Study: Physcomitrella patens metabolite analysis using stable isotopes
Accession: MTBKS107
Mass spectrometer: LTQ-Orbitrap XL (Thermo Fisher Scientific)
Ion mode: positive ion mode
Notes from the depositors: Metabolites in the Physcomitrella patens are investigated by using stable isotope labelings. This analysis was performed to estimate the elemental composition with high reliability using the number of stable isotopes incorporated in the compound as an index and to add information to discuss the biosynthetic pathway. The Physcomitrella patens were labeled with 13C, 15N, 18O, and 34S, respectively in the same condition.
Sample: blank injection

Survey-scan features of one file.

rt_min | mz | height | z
45.47 | 356.316 | 8.5e3 | -
45.47 | 172.170 | 8.3e3 | -
45.47 | 647.591 | 5.7e3 | -
45.47 | 188.641 | 5.4e3 | -
45.47 | 578.856 | 5.0e3 | -
45.47 | 717.471 | 5.0e3 | -
45.47 | 356.326 | 4.6e3 | -
45.52 | 669.616 | 8.2e3 | -
45.52 | 972.900 | 4.6e3 | -
45.60 | 628.577 | 5.9e3 | -
45.60 | 693.062 | 4.7e3 | 2
45.65 | 532.385 | 1.7e4 | -
45.65 | 458.349 | 4.8e3 | -
45.65 | 795.582 | 4.6e3 | -
45.74 | 459.357 | 3.7e4 | -
45.74 | 578.929 | 4.8e3 | -
45.78 | 370.405 | 6.1e3 | -
45.78 | 488.327 | 6.1e3 | -
45.83 | 671.620 | 1.6e4 | -
45.83 | 391.302 | 1.4e4 | 1
45.83 | 488.359 | 9.3e3 | -
45.83 | 794.579 | 7.4e3 | -
45.83 | 643.613 | 6.7e3 | -
45.83 | 1285.187 | 6.3e3 | -
45.87 | 391.293 | 3.3e4 | 1
45.87 | 1268.160 | 2.9e4 | -
45.87 | 1252.154 | 2.3e4 | -
45.87 | 1291.177 | 1.6e4 | 1
45.87 | 643.607 | 1.3e4 | -
45.87 | 392.278 | 9.0e3 | -
45.87 | 940.873 | 8.3e3 | -
45.87 | 1286.108 | 5.6e3 | 1
45.91 | 235.170 | 1.6e4 | -
45.91 | 340.394 | 4.8e3 | -
45.96 | 1250.149 | 4.2e4 | -
45.96 | 1270.165 | 1.7e4 | -
45.96 | 391.322 | 6.6e3 | -
45.96 | 444.333 | 5.9e3 | -
46.00 | 666.587 | 8.1e3 | -
46.00 | 666.629 | 5.3e3 | -
46.09 | 1012.885 | 5.9e3 | -
46.09 | 578.841 | 5.2e3 | -
46.09 | 952.846 | 5.0e3 | -
46.13 | 372.348 | 1.0e4 | -
46.13 | 641.573 | 9.4e3 | -
46.13 | 800.585 | 5.5e3 | -
46.13 | 391.327 | 5.3e3 | -
46.18 | 995.751 | 9.3e3 | -
46.22 | 391.317 | 8.0e3 | -
46.27 | 1251.151 | 4.3e4 | -
46.27 | 167.034 | 4.2e4 | -
46.27 | 1269.163 | 2.8e4 | -
46.27 | 671.603 | 1.1e4 | -
46.27 | 654.576 | 1.0e4 | -
46.27 | 1361.193 | 8.1e3 | 1
46.27 | 951.843 | 5.2e3 | -
46.31 | 805.265 | 1.5e4 | -
46.31 | 684.469 | 6.7e3 | -
46.31 | 954.862 | 5.9e3 | -
46.35 | 844.640 | 7.3e3 | -
46.35 | 1019.752 | 6.5e3 | -
46.35 | 663.455 | 6.4e3 | -
46.35 | 452.395 | 6.4e3 | -
46.35 | 807.261 | 4.8e3 | -
46.40 | 391.308 | 1.1e4 | 1
46.44 | 653.573 | 2.4e4 | -
46.44 | 1314.202 | 1.3e4 | 1
46.44 | 627.574 | 1.2e4 | -
46.44 | 391.260 | 1.1e4 | 1
46.44 | 706.584 | 8.2e3 | -
46.44 | 578.848 | 7.8e3 | -
46.44 | 1011.882 | 6.9e3 | -
46.44 | 965.895 | 6.2e3 | 1
46.53 | 1048.906 | 4.3e4 | 1
46.53 | 113.133 | 2.0e4 | -
46.53 | 806.262 | 1.1e4 | -
46.53 | 643.569 | 1.0e4 | -
46.53 | 1253.154 | 9.9e3 | 1
46.53 | 672.623 | 7.2e3 | -
46.53 | 188.632 | 5.4e3 | -
46.53 | 188.631 | 5.4e3 | -
46.53 | 188.640 | 5.4e3 | -
46.53 | 695.639 | 5.2e3 | -
46.53 | 188.627 | 4.9e3 | -
46.53 | 674.594 | 4.7e3 | -
46.57 | 655.552 | 2.7e4 | 1
46.57 | 391.263 | 1.2e4 | -
46.57 | 639.557 | 1.1e4 | 1
46.57 | 188.624 | 4.9e3 | -
46.62 | 804.265 | 2.3e4 | -
46.62 | 683.466 | 1.7e4 | -
46.62 | 799.580 | 1.2e4 | -
46.62 | 442.390 | 1.2e4 | -
46.62 | 967.838 | 1.2e4 | 1
46.62 | 694.497 | 7.3e3 | -
46.62 | 816.610 | 7.1e3 | 1
46.62 | 830.625 | 6.4e3 | -
46.62 | 852.249 | 6.1e3 | -
46.62 | 690.508 | 5.1e3 | -
46.62 | 188.643 | 5.0e3 | -
